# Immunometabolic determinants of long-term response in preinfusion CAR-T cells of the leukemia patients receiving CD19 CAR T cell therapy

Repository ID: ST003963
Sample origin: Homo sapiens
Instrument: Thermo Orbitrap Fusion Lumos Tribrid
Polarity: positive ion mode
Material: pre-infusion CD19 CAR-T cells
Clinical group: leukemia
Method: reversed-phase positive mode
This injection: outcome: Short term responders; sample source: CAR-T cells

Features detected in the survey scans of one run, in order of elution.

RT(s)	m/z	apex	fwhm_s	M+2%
849	127.050	2.6e5	92	-
849	169.086	2.2e5	130	-
849	270.251	2.0e5	47	-
849	169.122	1.8e5	101	-
849	448.118	1.8e5	83	-
849	151.112	1.5e5	101	-
850	128.951	5.6e5	3	-
850	125.036	4.5e5	3	-
851	125.986	5.1e5	48	-
851	128.019	3.2e5	78	-
851	135.117	2.5e5	98	-
851	143.070	1.6e5	71	-
851	141.066	7.6e5	131	-
851	113.034	6.1e5	8	-
851	114.055	4.7e5	4	-
851	167.107	2.5e5	132	-
851	390.112	2.2e5	55	-
852	130.008	5.0e5	34	-
852	131.052	3.2e5	36	-
852	430.089	2.2e5	101	-
852	257.193	1.9e5	51	-
852	143.107	1.6e5	93	-
852	137.132	7.4e5	3	-
852	137.065	3.1e5	38	-
853	113.964	1.5e6	9	-
853	127.039	5.2e5	53	-
853	153.091	2.5e5	131	-
853	169.035	2.0e5	91	-
853	228.222	1.7e5	53	-
854	473.445	2.0e5	8	-
854	185.154	1.9e5	124	-
855	153.066	2.3e5	135	-
855	156.066	1.6e5	108	-
856	113.107	5.3e5	6	-
856	125.036	4.8e5	6	-
856	121.101	1.9e5	103	-
856	113.034	6.3e5	7	-
857	447.118	4.8e5	95	-
857	159.076	1.8e5	133	-
858	113.964	1.2e6	7	-
